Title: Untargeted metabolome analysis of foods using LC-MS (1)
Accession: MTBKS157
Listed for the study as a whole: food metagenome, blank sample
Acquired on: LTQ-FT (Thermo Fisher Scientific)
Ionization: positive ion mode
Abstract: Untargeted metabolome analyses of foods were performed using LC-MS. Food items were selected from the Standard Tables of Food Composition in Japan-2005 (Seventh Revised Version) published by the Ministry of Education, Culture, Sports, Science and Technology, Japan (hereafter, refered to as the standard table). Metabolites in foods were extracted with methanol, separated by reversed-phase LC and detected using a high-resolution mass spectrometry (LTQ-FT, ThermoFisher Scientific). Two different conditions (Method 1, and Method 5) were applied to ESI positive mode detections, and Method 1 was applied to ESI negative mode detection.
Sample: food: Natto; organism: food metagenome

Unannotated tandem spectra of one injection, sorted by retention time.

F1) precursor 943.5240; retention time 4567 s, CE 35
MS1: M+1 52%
    453.3762=53
    527.5881=30
    570.5055=77
    588.3510=31
    609.5873=34
    617.3964=34
    665.2233=46
    674.9788=100
    680.7369=32
    724.5651=65
    727.4310=61
    732.3051=59
    753.4399=42
    783.5436=38
    808.9459=88
    812.6988=77
    844.2867=32
    846.0781=74
    849.6781=73
    862.0996=48
    869.3920=53
    889.7881=51
    911.1830=92
    913.2907=97
    924.5754=32
    926.7474=36
    927.8467=33
    930.2744=34

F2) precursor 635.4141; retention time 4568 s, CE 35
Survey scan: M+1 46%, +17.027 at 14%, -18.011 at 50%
    245.2929=9
    312.9814=6
    389.7321=9
    438.4056=26
    496.5135=5
    581.5505=20
    598.9942=9
    618.5213=100
    620.6000=14
    626.5125=16

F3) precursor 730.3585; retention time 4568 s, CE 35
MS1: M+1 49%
    222.2650=7
    263.3007=39
    293.1793=34
    304.9225=6
    321.1884=56
    410.3305=66
    436.4161=7
    468.1353=100
    507.4158=5
    537.4377=16
    546.3674=3
    565.3181=11
    636.7239=6
    644.5954=5
    659.7220=5
    666.1658=14
    668.1428=5
    672.3398=26
    691.3472=2
    696.9971=5
    698.5338=15
    706.7663=5
    712.2942=21
    713.4990=5

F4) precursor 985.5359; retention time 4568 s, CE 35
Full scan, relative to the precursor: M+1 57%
    318.2328=12
    564.4701=44
    571.3247=40
    723.4701=23
    797.8733=100
    810.3135=27
    850.6256=17
    852.0981=37
    854.6583=20
    860.9169=31
    876.5869=75
    938.8130=34

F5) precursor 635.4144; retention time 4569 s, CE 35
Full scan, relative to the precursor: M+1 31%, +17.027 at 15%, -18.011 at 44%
    293.2150=4
    295.2866=7
    339.9113=18
    397.3265=7
    429.4487=7
    441.3759=4
    450.0971=7
    469.0658=4
    484.9441=15
    505.3145=16
    507.3544=5
    511.9016=5
    513.3964=5
    535.2824=13
    537.6718=3
    551.1957=4
    554.1083=8
    560.9550=15
    562.6566=35
    572.9447=6
    588.2760=9
    599.2503=49
    600.1985=7
    603.6574=5
    606.2922=7
    617.1721=100
    617.9010=30
    619.9642=19

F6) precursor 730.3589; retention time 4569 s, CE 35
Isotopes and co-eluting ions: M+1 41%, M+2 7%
    245.2223=4
    263.1345=38
    293.1766=15
    321.0258=39
    410.2843=50
    440.4279=2
    468.1696=100
    524.6587=2
    565.2289=6
    712.4538=13
    717.9114=3

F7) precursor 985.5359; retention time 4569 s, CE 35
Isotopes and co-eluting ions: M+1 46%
    509.1102=48
    577.2814=28
    618.6237=7
    639.0112=25
    777.2632=40
    817.9844=31
    867.5303=14
    885.6034=32
    909.3657=53
    920.9797=100
    931.5350=48
    932.2688=17
    935.8202=24
    938.2516=32
    940.3987=31
    944.5808=11
    945.3198=38
    969.0247=23

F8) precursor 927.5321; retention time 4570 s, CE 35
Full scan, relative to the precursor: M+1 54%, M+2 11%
    308.2597=22
    482.7383=57
    492.4064=23
    575.5494=21
    666.5832=100
    679.5161=8
    709.5965=35
    747.6905=19
    750.2314=15
    778.0710=68
    783.1386=12
    796.3870=45
    818.4415=11
    841.7654=26
    845.1049=49
    859.8064=35
    865.9249=36
    881.7762=18
    884.7649=38
    908.8063=70
    914.2410=38

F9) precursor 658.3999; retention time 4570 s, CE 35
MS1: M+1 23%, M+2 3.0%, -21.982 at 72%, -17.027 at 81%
    317.2764=49
    340.3442=15
    341.0562=18
    345.1980=10
    356.4091=11
    379.3612=10
    465.2786=10
    478.5438=33
    481.4123=100
    482.4056=46
    486.3190=16
    521.8338=10
    527.0815=17
    541.4101=13
    555.3663=20
    557.3600=13
    569.3834=13
    587.5666=11
    592.2979=35
    599.2514=16
    617.2882=13
    619.1127=11
    623.5616=16
    627.3656=21
    635.4608=32
    639.6840=10
    640.4440=66
    641.2449=37

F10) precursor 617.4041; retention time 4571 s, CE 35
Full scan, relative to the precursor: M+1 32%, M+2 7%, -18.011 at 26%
    290.9804=5
    305.1523=6
    310.1833=8
    428.3220=5
    441.5157=19
    444.6966=5
    452.2353=11
    458.5496=8
    485.8602=23
    499.6642=6
    520.7324=5
    521.4897=7
    525.4691=5
    536.1183=5
    537.3918=17
    538.3640=11
    543.7001=6
    545.2767=6
    552.3933=9
    556.5756=5
    557.5937=10
    558.6790=30
    562.6487=15
    581.5291=36
    587.7652=6
    598.5639=39
    599.4713=100
    608.4579=32

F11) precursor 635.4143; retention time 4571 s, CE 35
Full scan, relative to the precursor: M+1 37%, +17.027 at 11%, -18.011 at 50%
    244.9977=34
    364.3723=24
    365.2557=32
    420.2667=14
    426.4931=13
    436.2618=49
    455.3652=14
    462.8917=21
    469.2569=30
    484.9505=29
    490.5960=22
    498.9207=48
    505.3382=18
    534.9765=27
    547.5326=14
    560.9012=16
    562.5926=14
    567.6755=16
    574.5641=19
    575.5616=23
    576.7698=20
    580.2571=13
    594.8954=18
    597.8549=21
    600.6302=64
    618.3199=100
    619.4395=13
    627.1440=32

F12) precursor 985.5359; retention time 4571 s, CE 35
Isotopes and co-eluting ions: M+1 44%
    449.3535=35
    528.6761=30
    614.4296=33
    633.7547=69
    660.5288=38
    668.6319=27
    704.8059=34
    710.1137=32
    722.0009=53
    748.4350=68
    770.2843=51
    775.9912=52
    786.3958=34
    800.3057=40
    810.4764=33
    812.8875=29
    813.6282=34
    873.7723=32
    888.6273=72
    900.6547=29
    919.6439=68
    928.8265=41
    932.5381=100
    950.0031=95
    950.8015=28
    958.6729=88
    967.4952=72
    968.5647=59

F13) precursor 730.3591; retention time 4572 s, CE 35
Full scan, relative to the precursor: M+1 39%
    263.0807=50
    264.1806=10
    293.2791=13
    294.3623=3
    321.0427=53
    322.0800=13
    410.2222=53
    411.2651=17
    412.2127=3
    440.4678=2
    468.1425=100
    469.2567=45
    565.0302=8
    566.3613=7
    629.7177=3
    686.2863=2
    712.4457=3
    713.3643=5

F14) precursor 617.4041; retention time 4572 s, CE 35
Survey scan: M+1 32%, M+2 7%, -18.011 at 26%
    283.2188=4
    317.2869=12
    343.2186=6
    402.1301=4
    406.1687=5
    424.4966=7
    441.4230=14
    442.3926=21
    471.3745=7
    485.4791=16
    486.7052=22
    487.4532=33
    493.5603=5
    494.3876=16
    512.4365=9
    517.5043=5
    519.3655=6
    530.5841=15
    543.2558=7
    544.3456=9
    545.0590=5
    557.3324=6
    565.2403=8
    571.7929=12
    582.0789=10
    582.8039=8
    600.3724=100
    609.0341=14

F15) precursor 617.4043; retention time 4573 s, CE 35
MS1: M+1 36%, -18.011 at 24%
    217.1073=8
    220.9472=6
    229.2505=6
    269.1569=10
    315.0281=5
    354.2675=6
    405.3167=18
    423.4614=18
    427.8535=6
    441.2795=15
    472.1057=8
    488.1222=7
    492.2939=8
    510.5069=7
    518.4619=10
    519.8519=11
    520.6863=7
    538.6071=13
    539.4670=6
    545.5312=6
    550.5061=6
    556.6277=21
    557.5260=7
    568.1525=12
    581.3002=13
    585.4172=13
    598.9067=61
    599.5380=100

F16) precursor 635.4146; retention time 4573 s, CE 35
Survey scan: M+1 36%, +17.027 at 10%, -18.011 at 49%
    182.1391=24
    232.1439=33
    319.2151=16
    323.1418=15
    359.0278=31
    383.8396=24
    392.3779=23
    454.7917=32
    474.0475=25
    508.5331=13
    519.2521=14
    523.5845=29
    535.0934=40
    539.8523=14
    554.4076=44
    564.3088=17
    565.6008=52
    575.9966=19
    580.7299=90
    581.3475=19
    583.5287=100
    586.9869=46
    589.8122=35
    608.6586=47
    617.7353=100
    618.4177=69
    619.3087=42
    626.9827=87

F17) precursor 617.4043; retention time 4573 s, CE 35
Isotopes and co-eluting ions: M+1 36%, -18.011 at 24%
    274.8282=14
    317.1782=15
    416.0182=40
    422.2592=9
    424.3448=20
    436.1667=20
    441.4007=11
    452.1805=22
    452.8019=13
    460.5542=9
    486.7914=10
    487.4024=17
    506.8819=13
    531.1741=15
    537.2575=16
    539.3849=13
    544.5742=13
    559.7327=14
    566.4921=9
    575.5769=17
    579.1614=17
    580.1213=14
    581.8447=17
    583.6112=11
    585.3295=16
    586.2374=25
    599.5704=89
    600.3755=100

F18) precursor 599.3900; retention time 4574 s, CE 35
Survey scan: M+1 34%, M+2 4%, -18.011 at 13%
    172.9068=5
    215.2680=8
    246.9719=5
    257.2316=5
    275.2764=4
    285.3340=7
    339.3365=8
    351.1674=16
    363.3645=7
    365.1407=10
    369.1516=6
    379.3793=6
    383.3915=7
    405.1990=22
    411.2181=5
    421.4313=8
    423.3873=55
    425.7442=5
    441.3301=45
    443.2181=5
    447.3999=5
    507.8588=6
    511.5554=5
    519.6617=12
    533.9116=12
    545.6896=5
    581.3743=100
    590.0678=7

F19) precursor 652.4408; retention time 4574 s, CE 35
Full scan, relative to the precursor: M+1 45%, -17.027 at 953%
    209.1281=2
    334.1972=15
    344.1442=4
    350.2111=3
    355.3955=4
    402.9174=7
    419.0125=2
    441.2617=8
    454.8397=5
    458.4080=7
    476.4297=3
    511.2202=2
    521.6069=2
    527.5273=10
    528.9747=13
    537.3865=4
    538.8552=7
    574.1156=7
    591.9535=6
    598.0929=24
    599.3750=17
    616.3984=2
    617.0565=100
    623.4559=6
    634.3981=25
    635.6502=22
    636.6524=3

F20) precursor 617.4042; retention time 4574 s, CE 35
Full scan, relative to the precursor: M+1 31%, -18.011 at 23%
    235.0446=3
    245.1532=3
    369.3836=3
    405.3621=5
    418.4494=3
    423.4326=9
    441.3450=12
    454.2692=4
    458.3959=3
    462.4726=3
    481.7368=2
    486.3179=3
    492.1902=5
    503.3883=3
    518.3934=10
    519.2630=4
    521.5766=4
    523.5457=4
    525.5410=3
    529.2152=6
    537.2218=3
    538.6714=3
    556.5013=8
    557.2042=4
    559.1219=3
    581.3953=17
    585.3745=7
    599.3166=100

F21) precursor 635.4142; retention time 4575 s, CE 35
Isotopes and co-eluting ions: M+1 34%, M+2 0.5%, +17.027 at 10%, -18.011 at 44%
    252.9954=8
    284.2222=8
    323.7367=11
    339.4105=12
    392.6716=10
    412.9691=12
    418.4424=9
    431.0174=15
    440.1490=11
    465.3929=15
    501.4786=9
    504.3672=17
    505.3962=15
    506.9457=7
    543.5234=16
    550.2253=27
    552.7344=19
    553.9052=22
    556.7397=23
    559.6182=8
    572.4802=7
    587.0395=7
    592.3023=11
    598.6744=15
    613.9647=16
    618.4751=100
    619.4229=8
    627.7468=13

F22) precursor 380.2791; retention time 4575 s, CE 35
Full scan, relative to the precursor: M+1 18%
    119.8843=34
    173.1562=2
    177.1037=5
    186.1144=2
    230.0143=2
    243.2337=37
    258.1026=4
    261.2897=100
    270.1447=2
    272.2704=4
    279.2106=4
    284.1873=3
    286.2981=3
    296.3576=4
    298.2482=7
    310.1771=3
    324.3238=5
    334.3126=7
    336.3811=25
    344.3092=9
    362.3422=86

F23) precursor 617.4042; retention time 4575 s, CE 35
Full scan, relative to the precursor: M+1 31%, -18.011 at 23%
    218.7670=8
    261.1331=4
    273.2329=8
    317.1002=4
    330.9155=6
    405.2610=8
    417.3072=4
    451.0860=14
    453.2888=7
    454.1777=4
    471.4421=3
    487.2574=7
    494.2060=13
    501.3956=7
    512.9744=4
    520.3600=12
    521.5313=3
    528.9677=10
    551.3078=3
    568.9233=8
    575.6928=10
    582.6738=8
    586.3734=10
    588.4083=6
    599.0526=6
    600.2263=100
    602.8057=22
    609.9308=10

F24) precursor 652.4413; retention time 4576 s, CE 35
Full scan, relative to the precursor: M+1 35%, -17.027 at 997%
    261.2211=8
    264.1351=7
    404.6814=16
    411.0135=18
    425.3185=5
    441.4780=41
    492.9707=5
    504.1209=10
    507.1752=5
    539.9499=11
    542.1415=12
    552.3447=4
    581.0342=3
    599.3091=100
    613.9903=4
    617.2094=60
    620.3152=6
    635.0740=95
    642.9470=23
    644.2675=5

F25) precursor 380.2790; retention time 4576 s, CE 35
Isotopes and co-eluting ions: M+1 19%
    119.9008=30
    163.0430=2
    172.8295=4
    176.9743=6
    233.1836=5
    243.2840=29
    249.0591=3
    261.2492=100
    282.0652=2
    284.2340=6
    296.0767=7
    300.2059=2
    310.2621=3
    314.3685=3
    318.2893=2
    334.3303=8
    336.3134=20
    344.3887=6
    361.7885=2
    362.3972=75

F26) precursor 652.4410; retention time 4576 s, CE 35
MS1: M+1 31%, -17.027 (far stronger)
    330.9484=3
    374.1859=3
    416.9348=5
    424.4007=4
    441.4278=8
    458.9569=4
    489.4025=10
    492.2776=9
    493.3085=3
    503.0004=5
    521.2916=5
    534.4755=4
    538.4411=15
    539.4391=4
    545.9191=6
    566.3106=3
    588.8437=4
    596.1201=4
    599.3526=37
    602.3412=5
    609.8986=6
    614.7344=5
    617.1160=100
    620.1887=9
    629.3213=4
    634.8135=58
    635.6663=8
    643.0822=7

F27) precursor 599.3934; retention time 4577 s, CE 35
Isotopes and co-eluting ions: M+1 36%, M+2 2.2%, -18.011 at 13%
    192.8474=2
    207.1815=3
    215.2529=3
    217.1628=3
    219.2787=4
    229.1579=2
    233.0641=4
    243.2188=2
    245.1055=3
    247.2215=7
    281.2255=4
    309.3358=2
    351.1976=9
    365.2358=3
    379.2649=5
    381.4539=3
    383.3734=5
    403.3242=3
    405.3365=26
    421.4458=5
    423.4848=49
    428.3729=2
    441.3989=36
    545.4798=3
    563.2248=3
    571.4075=2
    581.3846=100
    582.5829=2

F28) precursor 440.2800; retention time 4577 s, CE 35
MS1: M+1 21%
    299.2780=100
    422.3191=6

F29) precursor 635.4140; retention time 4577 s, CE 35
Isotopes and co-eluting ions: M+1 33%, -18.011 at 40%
    187.8858=48
    201.2381=75
    361.2657=20
    392.1202=24
    394.3249=49
    397.3405=26
    403.2469=62
    419.3618=18
    425.6736=89
    454.2894=52
    458.8027=31
    510.8195=32
    517.5028=49
    550.6107=20
    567.3392=25
    580.2350=55
    581.5685=22
    584.8287=46
    590.4933=47
    591.3904=100
    601.0982=19
    601.9484=36
    604.3624=16
    619.1367=96
    621.6243=38
    623.5931=87
    627.0107=49
    628.7254=30

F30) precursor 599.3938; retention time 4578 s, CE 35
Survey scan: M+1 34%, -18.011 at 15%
    175.2283=2
    203.2197=3
    217.0065=5
    227.1492=2
    229.1858=3
    243.2566=2
    247.1673=6
    281.2504=4
    349.4143=3
    351.2659=9
    363.3257=3
    365.3686=8
    379.2656=7
    381.3300=5
    383.3154=5
    391.3968=4
    393.3029=2
    405.4746=26
    419.2679=2
    421.3275=7
    423.4521=57
    425.2233=3
    439.1625=3
    441.3033=31
    527.2579=2
    538.6721=3
    563.3177=4
    581.4371=100

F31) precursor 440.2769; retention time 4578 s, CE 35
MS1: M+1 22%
    299.2662=100
    422.1231=8

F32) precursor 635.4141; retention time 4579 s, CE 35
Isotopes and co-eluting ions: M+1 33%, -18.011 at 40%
    244.0909=8
    268.1841=11
    347.1061=9
    369.1978=16
    410.3184=6
    457.4907=5
    470.6501=23
    473.5326=26
    475.1499=16
    501.5724=8
    507.3720=11
    521.6776=40
    528.6534=11
    533.4121=8
    537.2498=18
    554.3694=19
    561.5463=20
    565.5312=25
    575.3420=18
    577.2605=10
    577.9257=9
    578.6994=5
    583.8774=26
    595.3645=7
    601.4374=22
    619.3029=100
    628.2297=60
    628.9329=13

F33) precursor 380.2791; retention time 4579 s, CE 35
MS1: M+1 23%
    120.0203=26
    163.1064=2
    177.1553=4
    186.0204=4
    187.1946=2
    215.8033=2
    243.1646=34
    256.2004=3
    258.1154=4
    261.1466=92
    263.2945=2
    272.2708=2
    279.2942=3
    284.2192=4
    286.1535=5
    296.1809=4
    298.3558=2
    310.2078=3
    316.3590=4
    324.3484=2
    334.3994=10
    336.4025=28
    338.3600=2
    344.3542=5
    362.2612=100

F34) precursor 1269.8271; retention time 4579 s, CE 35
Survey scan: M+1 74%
    558.3911=38
    779.5907=22
    816.4582=47
    823.7335=29
    828.0844=12
    863.9510=79
    908.4419=20
    980.0315=19
    1050.4758=26
    1060.6388=13
    1071.6383=22
    1107.4359=100
    1124.1100=32
    1128.7195=35
    1134.6385=35
    1141.8136=15
    1169.7405=12
    1188.6724=61
    1225.7168=20

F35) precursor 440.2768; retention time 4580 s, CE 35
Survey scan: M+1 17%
    299.2760=100
    422.3319=7

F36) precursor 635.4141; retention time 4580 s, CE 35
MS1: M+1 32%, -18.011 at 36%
    381.0617=55
    445.6584=25
    467.5466=12
    491.3823=49
    532.3571=13
    540.8513=46
    548.9022=44
    567.0949=59
    570.0264=50
    591.1989=41
    601.2949=100
    619.1713=86
    619.8271=26
    625.4413=98
    631.3812=50

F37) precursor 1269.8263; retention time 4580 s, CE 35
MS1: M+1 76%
    381.3933=13
    659.4390=30
    666.3682=17
    669.2538=26
    685.2852=7
    821.0746=26
    838.6438=15
    1066.7987=30
    1079.6193=12
    1124.8938=100
    1219.9874=36
    1220.8489=18

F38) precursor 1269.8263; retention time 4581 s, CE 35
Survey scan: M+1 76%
    558.5434=44
    570.9950=54
    615.4614=51
    711.4833=50
    740.5740=76
    790.4935=41
    798.5780=60
    881.8259=100
    894.8016=18
    921.3894=84
    941.9113=68
    1138.5720=34
    1139.4492=64
    1171.0393=27
    1234.7816=42
    1252.8883=60

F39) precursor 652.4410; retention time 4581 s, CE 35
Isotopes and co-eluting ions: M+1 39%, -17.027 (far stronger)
    357.4141=3
    433.3090=3
    455.3008=7
    459.1876=6
    464.4227=10
    533.5355=5
    538.5833=9
    566.5568=14
    572.5359=4
    582.5482=5
    583.9659=3
    585.7439=10
    589.4771=8
    591.6411=5
    600.2905=54
    618.0516=100
    625.6459=2
    627.2446=28
    634.7570=13
    635.6959=54
    636.5068=14
    644.1866=34

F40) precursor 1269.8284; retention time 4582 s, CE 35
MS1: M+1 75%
    547.3027=75
    759.6399=67
    898.5798=100
    921.2087=97
    953.4657=40
    1024.3877=55
    1060.9192=40
    1109.0287=21
    1221.0701=71
    1225.0796=36
    1251.3533=84
    1252.8546=25

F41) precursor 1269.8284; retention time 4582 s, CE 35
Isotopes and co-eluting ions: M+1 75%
    586.2180=30
    704.4976=48
    809.0475=59
    812.8541=64
    865.4689=100
    1252.8633=60

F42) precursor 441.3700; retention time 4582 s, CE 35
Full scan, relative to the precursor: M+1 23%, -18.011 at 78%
    189.0968=4
    191.2438=2
    195.1538=4
    203.1367=3
    229.1537=2
    245.3029=2
    247.0754=3
    261.2071=4
    287.2435=3
    300.2729=100
    365.4189=3
    405.3834=8
    411.4186=4
    423.3496=86

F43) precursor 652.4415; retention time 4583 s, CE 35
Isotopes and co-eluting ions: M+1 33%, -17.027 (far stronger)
    271.3289=4
    333.3434=5
    336.1832=16
    424.4639=7
    441.1927=25
    460.3290=8
    489.0859=3
    500.3250=5
    505.3913=3
    507.2651=7
    523.3161=17
    538.6614=8
    582.2957=13
    587.8304=13
    595.4654=10
    600.2253=93
    609.5026=15
    616.0610=15
    616.9674=3
    617.7974=100
    618.5186=11
    621.3035=5
    633.3846=4
    634.7188=9
    635.6498=82
    636.6046=37
    641.4899=3
    645.0967=13

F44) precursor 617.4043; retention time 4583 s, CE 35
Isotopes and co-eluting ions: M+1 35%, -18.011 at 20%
    218.1630=23
    230.2705=7
    231.2122=7
    246.2262=8
    268.1587=8
    303.3257=13
    318.3339=13
    356.2282=8
    407.0422=32
    425.3283=10
    427.0974=11
    444.2808=10
    454.2743=7
    494.3578=100
    504.9920=20
    506.2261=20
    508.7612=16
    520.1023=23
    526.2941=7
    539.4012=16
    548.1466=19
    548.8989=18
    559.7502=8
    566.8347=26
    570.5728=10
    583.5001=31
    600.6220=34
    601.4271=88

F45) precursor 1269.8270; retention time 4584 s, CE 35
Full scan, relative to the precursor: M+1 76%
    799.7277=25
    866.2290=100
    1089.7700=10
    1131.1661=80
    1168.9287=9

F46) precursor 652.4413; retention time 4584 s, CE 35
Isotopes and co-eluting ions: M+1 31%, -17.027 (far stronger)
    229.0388=5
    271.2871=7
    310.8854=16
    331.2917=5
    370.3081=11
    433.1075=5
    442.0700=17
    461.4597=18
    471.5237=6
    505.0767=15
    523.6303=23
    540.0904=9
    560.8902=19
    569.4460=6
    574.2783=5
    581.9683=13
    582.7975=8
    595.4847=13
    600.3232=53
    601.6752=9
    605.8737=6
    608.4333=4
    609.4948=18
    615.4333=13
    618.0594=62
    629.1833=7
    635.7639=100
    636.5048=27

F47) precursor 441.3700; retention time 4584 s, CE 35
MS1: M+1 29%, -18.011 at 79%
    175.0786=3
    177.0468=4
    189.2305=2
    195.1639=3
    203.0919=3
    207.1986=3
    217.1964=4
    233.1886=3
    243.0299=3
    245.1654=3
    247.2985=5
    255.1546=2
    257.2845=3
    261.1880=4
    269.3167=3
    271.2227=3
    275.1851=2
    301.2168=3
    363.1258=2
    383.3345=11
    405.4792=14
    411.3730=6
    422.8394=9
    423.5076=100

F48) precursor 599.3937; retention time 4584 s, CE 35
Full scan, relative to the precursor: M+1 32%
    201.2537=4
    203.1890=4
    217.2021=4
    219.2342=3
    233.1653=3
    247.1906=4
    281.3456=5
    351.1521=9
    363.2018=3
    365.2764=6
    379.2365=4
    381.3743=3
    383.3154=3
    403.3793=3
    405.3526=32
    406.4044=7
    411.4207=3
    419.3593=3
    421.2902=9
    422.7248=5
    423.4070=62
    424.4050=22
    441.3241=36
    442.3932=12
    563.4311=5
    564.4338=3
    581.4293=100
    582.4220=33

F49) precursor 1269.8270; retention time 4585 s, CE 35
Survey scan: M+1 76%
    662.4392=16
    1101.0582=11
    1144.4890=17
    1197.3650=100
    1199.8462=22

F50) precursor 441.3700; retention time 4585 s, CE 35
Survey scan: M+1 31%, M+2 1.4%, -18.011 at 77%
    195.1737=3
    203.2050=3
    207.1385=4
    217.1145=3
    229.1891=4
    245.2551=4
    247.2486=3
    257.2226=2
    269.2689=3
    283.2981=2
    299.2512=19
    301.2946=3
    365.3412=5
    383.3888=3
    405.4335=7
    411.4367=8
    423.4652=100

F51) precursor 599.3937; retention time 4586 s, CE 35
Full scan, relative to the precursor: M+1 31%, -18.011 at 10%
    189.1851=3
    203.1345=4
    215.2723=3
    229.2213=6
    247.1262=4
    255.2829=4
    257.2619=4
    287.1463=4
    351.1906=11
    352.2121=3
    365.3310=6
    379.2902=5
    381.4385=6
    383.4272=3
    403.3494=3
    405.3822=35
    406.4395=11
    419.2585=7
    421.4432=6
    422.8113=12
    423.4136=59
    424.4357=18
    440.6786=7
    441.3412=35
    442.3889=11
    563.4827=6
    581.3813=100
    582.4186=40
